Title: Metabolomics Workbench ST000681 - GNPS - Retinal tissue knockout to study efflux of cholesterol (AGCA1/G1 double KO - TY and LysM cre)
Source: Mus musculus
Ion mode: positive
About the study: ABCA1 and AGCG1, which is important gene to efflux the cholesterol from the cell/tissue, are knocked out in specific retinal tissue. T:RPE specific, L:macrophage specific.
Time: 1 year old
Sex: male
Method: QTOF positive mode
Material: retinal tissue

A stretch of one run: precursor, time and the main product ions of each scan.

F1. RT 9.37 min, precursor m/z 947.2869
59.063/3 184.072/1 887.511/1 887.599/1 947.279/100

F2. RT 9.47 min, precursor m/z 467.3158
59.065/6 121.099/8 123.114/6 147.117/9 149.134/6 151.072/7 181.081/6 197.080/48 237.104/7 467.319/100

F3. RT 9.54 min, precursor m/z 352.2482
59.064/3 74.099/100 87.047/2 88.114/1 115.077/2 203.130/1 279.093/3 335.211/4 335.287/1 352.245/73

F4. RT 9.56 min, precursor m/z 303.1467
59.066/2 88.113/4 130.160/100 169.994/6 179.110/27 235.095/1 235.118/6 235.144/3 235.168/88 303.146/81

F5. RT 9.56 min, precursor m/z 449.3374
59.064/100 241.122/1 279.090/2 279.105/2 303.139/3 366.266/42 366.351/1 449.338/29

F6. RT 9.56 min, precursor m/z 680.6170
279.094/3 303.149/1 366.262/24 449.341/18 495.267/2 551.327/3 607.394/4 663.450/14 663.682/1 680.620/100

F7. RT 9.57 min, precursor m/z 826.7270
184.074/14 313.272/2 449.335/2 603.534/2 663.452/5 680.614/41 788.511/3 788.614/100 809.691/3 826.731/14

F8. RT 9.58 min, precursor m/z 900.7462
184.073/4 313.272/4 553.457/4 663.448/5 680.620/29 788.610/100 809.691/4 826.732/26 827.135/13 900.750/23

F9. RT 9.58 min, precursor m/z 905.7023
555.480/7 680.618/37 788.612/100 809.688/7 826.730/28 827.133/15 900.547/5 900.762/59 900.863/5 905.713/70

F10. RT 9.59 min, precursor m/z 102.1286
57.072/2 58.069/7 59.900/1 60.048/41 60.085/18 72.083/1 74.099/4 102.129/100

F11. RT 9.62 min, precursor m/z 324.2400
115.076/3 149.024/14 205.087/5 289.202/3 301.141/100 307.214/2 313.138/3 313.155/2 313.170/2 324.240/4

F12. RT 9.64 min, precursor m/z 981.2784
59.063/2 184.074/21 299.063/2 355.071/2 429.088/3 430.093/2 504.108/2 734.570/100 734.767/2 981.279/46

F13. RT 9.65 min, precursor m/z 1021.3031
184.072/4 299.063/3 355.068/3 429.090/7 430.092/5 734.568/88 981.274/100 981.590/6 981.772/43 1021.307/41

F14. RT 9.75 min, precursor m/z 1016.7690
621.481/7 623.507/3 655.567/3 671.506/3 840.698/6 864.555/3 966.758/43 971.711/100 971.872/3 1016.777/18

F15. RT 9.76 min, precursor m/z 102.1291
53.005/1 57.073/2 58.068/6 60.047/41 60.084/20 72.083/1 74.098/4 102.128/100

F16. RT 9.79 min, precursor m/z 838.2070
352.241/19 352.358/42 439.377/21 467.412/30 495.436/20 523.473/35 533.750/25 653.545/24 740.680/100 838.210/55

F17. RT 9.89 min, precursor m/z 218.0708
54.991/18 71.954/10 98.975/100 116.989/15 135.000/16 145.074/30 145.085/8 158.012/70 176.024/89 194.040/22

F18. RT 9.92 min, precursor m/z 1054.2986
293.227/2 311.236/2 313.273/3 355.069/2 623.502/87 695.494/19 886.668/1 951.746/8 968.769/100 1054.286/16

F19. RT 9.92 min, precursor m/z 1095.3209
299.060/3 355.068/6 429.088/3 623.497/63 695.498/10 951.733/4 968.764/100 1054.292/55 1054.821/6 1095.322/19

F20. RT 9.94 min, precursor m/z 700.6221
143.016/56 254.149/6 337.112/7 337.213/67 337.243/10 413.305/42 580.536/38 602.515/36 683.597/100 700.612/49

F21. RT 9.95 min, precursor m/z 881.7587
149.132/7 197.081/100 198.084/20 237.113/8 683.600/8 700.491/22 700.625/6 782.611/5 846.676/13 864.693/100

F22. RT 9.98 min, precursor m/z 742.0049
576.839/1 577.851/25 627.533/2 659.928/11 725.506/1 742.008/100

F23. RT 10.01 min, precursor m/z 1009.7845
649.519/22 695.501/3 920.768/5 949.712/1 951.729/1 977.757/3 994.608/3 994.781/100 1009.800/14

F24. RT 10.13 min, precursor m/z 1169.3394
355.070/7 429.087/8 820.739/6 891.252/7 925.726/26 1001.753/100 1128.311/91 1128.812/3 1128.873/5 1169.341/40

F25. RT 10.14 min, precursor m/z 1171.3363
355.072/4 429.086/6 891.254/23 925.737/22 1001.756/100 1128.314/93 1128.861/7 1169.339/90 1169.745/5 1171.338/71

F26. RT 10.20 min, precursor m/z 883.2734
578.816/16 579.823/14 580.825/9 610.871/9 695.503/13 721.486/100 880.259/25 880.507/30 880.744/39 883.279/71

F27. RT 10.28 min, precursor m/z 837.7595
59.063/1 523.468/25 549.488/73 551.503/36 577.514/24 652.536/6 796.758/1 805.720/1 822.755/100 837.767/13

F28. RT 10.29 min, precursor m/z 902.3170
549.487/3 596.857/3 597.864/43 598.868/4 613.892/22 614.892/2 822.753/7 837.549/2 837.770/2 902.323/100

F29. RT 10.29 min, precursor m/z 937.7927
596.856/5 597.865/64 598.869/5 612.891/2 613.894/35 614.897/2 902.326/100 902.733/21 937.798/12

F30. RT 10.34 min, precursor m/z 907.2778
287.238/1 313.273/2 551.503/8 577.519/23 579.531/2 599.504/6 613.897/2 625.516/18 881.760/9 898.786/100

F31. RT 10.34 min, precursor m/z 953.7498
551.505/2 577.519/6 613.898/2 618.897/2 625.522/5 881.760/3 898.784/44 907.328/63 907.766/6 953.750/100

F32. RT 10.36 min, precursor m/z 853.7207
184.074/2 509.451/3 523.475/9 537.486/58 551.501/30 565.513/9 597.495/1 810.593/26 810.750/87 853.722/100

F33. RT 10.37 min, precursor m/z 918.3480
611.923/9 612.883/47 613.890/100 614.897/49 615.330/6 615.525/10 615.702/7 615.892/28 915.423/8 918.349/83

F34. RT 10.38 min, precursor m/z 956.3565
59.064/6 611.913/3 612.886/16 613.892/87 614.899/17 615.525/1 615.896/2 918.322/7 956.361/100

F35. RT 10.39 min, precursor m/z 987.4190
88.114/11 611.881/1 612.887/1 921.292/1 956.348/1 959.381/34 984.271/1 987.421/100

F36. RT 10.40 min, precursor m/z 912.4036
601.519/32 603.534/18 607.852/86 608.859/100 609.865/91 610.871/66 611.877/49 612.883/31 879.741/25 900.800/78

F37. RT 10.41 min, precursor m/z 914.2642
607.855/10 608.860/22 609.865/96 610.871/100 611.877/83 612.883/52 613.891/23 614.893/4 911.405/4 912.315/25

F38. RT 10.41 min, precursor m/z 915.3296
608.864/2 609.866/19 610.871/83 611.877/88 612.883/58 613.890/26 614.894/4 912.409/3 915.329/100

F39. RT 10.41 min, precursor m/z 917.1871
609.866/2 610.872/7 610.931/2 611.878/35 612.883/100 613.889/78 614.895/20 615.896/2 914.419/4 915.332/4

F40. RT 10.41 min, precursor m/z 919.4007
611.881/4 612.886/22 613.890/100 614.893/88 615.902/18 616.518/2 616.894/2 916.419/4 917.346/2

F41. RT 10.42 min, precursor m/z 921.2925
612.883/3 613.892/20 614.896/39 615.898/18 616.901/13 632.854/1 633.860/1 918.348/2 919.319/9 921.300/100

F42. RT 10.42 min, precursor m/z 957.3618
59.064/7 614.888/1 615.900/3 616.899/3 921.297/49 952.333/3 952.806/1 952.843/1 954.345/21 957.365/100

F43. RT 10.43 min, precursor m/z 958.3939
59.064/37 614.899/3 615.899/3 616.894/3 921.296/100 952.329/6 952.820/3 954.340/42 955.317/3

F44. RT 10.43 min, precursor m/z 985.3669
88.113/3 921.292/9 954.344/4 957.366/32 957.776/2 958.371/100 958.782/2

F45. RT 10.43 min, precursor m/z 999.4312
613.892/2 921.277/5 921.322/3 954.347/3 957.364/34 957.770/3 958.371/100 985.401/19 985.779/3 999.425/6

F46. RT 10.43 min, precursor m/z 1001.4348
613.888/2 921.294/8 954.349/4 957.361/33 958.368/100 985.260/3 985.399/18 999.285/19 999.414/7 1001.432/17

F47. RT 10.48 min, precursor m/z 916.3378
610.872/5 611.878/41 612.885/37 613.891/16 614.891/2 913.415/1 916.337/100

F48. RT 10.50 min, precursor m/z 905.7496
239.237/1 265.254/1 549.487/3 551.503/38 577.519/71 579.534/2 605.550/1 850.786/36 902.873/1 905.754/100

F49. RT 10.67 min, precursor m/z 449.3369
59.063/100 226.995/2 279.095/1 337.164/1 337.213/12 449.337/38

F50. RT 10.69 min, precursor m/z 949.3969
565.518/10 591.531/7 644.943/12 645.951/6 838.777/15 843.750/24 843.836/6 864.796/52 869.764/100 949.405/32

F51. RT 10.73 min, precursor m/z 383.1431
301.141/100 352.245/7 352.357/16

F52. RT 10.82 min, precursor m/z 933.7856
287.236/3 607.563/24 627.536/13 871.770/22 873.780/5 899.749/3 911.799/4 919.840/17 928.831/100 933.780/54

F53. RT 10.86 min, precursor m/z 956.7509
591.572/1 601.520/2 655.562/2 871.773/76 874.781/7 912.767/3 936.809/4 936.894/100 939.838/1 956.751/79

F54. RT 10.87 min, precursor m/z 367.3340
88.114/100 89.117/39 147.117/1 161.132/1 322.312/1 367.338/13

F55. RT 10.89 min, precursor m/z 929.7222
301.142/3 563.544/1 564.545/2 579.534/47 589.556/2 590.559/4 601.515/1 863.832/5 871.771/43 929.729/100

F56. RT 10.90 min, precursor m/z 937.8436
88.113/12 89.073/3 89.117/1 579.534/20 590.564/1 863.829/2 871.771/56 878.811/1 929.733/100 929.887/5

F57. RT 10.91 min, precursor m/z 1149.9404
301.140/3 579.535/6 871.771/90 872.780/1 929.730/24 929.846/1 937.889/100 1149.931/28

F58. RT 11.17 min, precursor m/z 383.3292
102.129/1 147.117/2 149.132/1 157.101/1 161.133/2 162.134/1 244.220/1 301.141/100 370.355/75 383.331/77

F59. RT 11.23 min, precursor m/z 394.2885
116.144/57 121.029/1 149.023/100 150.027/8 151.030/10 152.032/4 167.034/1 168.036/1 169.040/2 377.327/2

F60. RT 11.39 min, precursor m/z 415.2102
119.087/67 135.083/6 274.982/6 292.992/6 302.147/8 317.114/100 317.186/57 317.287/6 355.085/7 357.142/10

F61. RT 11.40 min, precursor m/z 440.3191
198.991/16 303.147/5 311.115/4 317.116/16 317.185/5 357.146/6 415.118/7 415.219/40 415.274/100 423.257/4

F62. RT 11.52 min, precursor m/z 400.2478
88.113/83 228.957/22 311.292/14 313.176/6 318.117/10 339.935/7 359.098/10 382.326/13 383.348/8 400.250/100

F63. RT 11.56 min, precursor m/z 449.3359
59.064/100 149.025/4 171.149/1 242.975/2 260.983/1 261.129/13 301.140/1 367.244/1 449.339/60

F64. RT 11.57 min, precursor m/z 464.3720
74.098/29 88.115/2 149.023/2 261.116/4 301.141/2 367.251/2 449.227/2 449.279/2 449.343/100 464.372/23

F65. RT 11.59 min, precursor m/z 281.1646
121.029/4 122.033/3 123.034/3 149.024/58 150.027/83 151.029/100 205.086/3 206.090/7 207.092/17 281.166/16

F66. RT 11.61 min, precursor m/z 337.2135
59.063/100 149.024/7 150.027/9 151.029/11 206.092/1 207.093/3 279.096/1 281.166/4 337.213/24

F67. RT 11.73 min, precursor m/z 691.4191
301.142/35 413.266/100 483.353/2 500.378/5 691.416/29

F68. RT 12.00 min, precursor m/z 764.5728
102.129/4 184.073/6 340.282/2 413.264/2 579.533/100 623.502/63 649.519/3 663.444/2

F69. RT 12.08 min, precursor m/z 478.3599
88.114/100 121.029/2 149.024/14

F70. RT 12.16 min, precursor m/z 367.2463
88.114/100 89.117/38 301.141/1 322.311/2

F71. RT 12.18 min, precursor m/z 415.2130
119.086/24 280.097/4 301.145/4 302.146/4 303.151/5 322.310/8 357.146/6 367.263/100 367.367/14 397.930/4

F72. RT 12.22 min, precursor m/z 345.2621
173.042/25 199.026/17 226.997/16 229.106/13 262.982/70 285.167/100 303.179/39 309.243/20 327.250/12 328.084/62

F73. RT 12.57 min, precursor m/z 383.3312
81.069/3 135.120/3 149.024/86 149.129/5 163.151/3 205.085/13 279.099/6 279.158/12 301.141/32 383.332/100

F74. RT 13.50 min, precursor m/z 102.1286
57.074/1 58.068/6 60.047/100 60.085/19 102.130/32

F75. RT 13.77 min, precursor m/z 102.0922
58.068/4 60.048/100 60.084/18 74.099/1 102.092/32

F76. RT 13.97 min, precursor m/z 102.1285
58.068/4 60.047/100 60.084/18 74.100/1 102.128/36

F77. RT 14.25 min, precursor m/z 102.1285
58.068/5 60.047/100 60.084/21 74.100/2 102.129/38

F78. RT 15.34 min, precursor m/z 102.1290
57.075/2 58.067/7 60.048/100 60.084/20 74.101/3 102.128/41
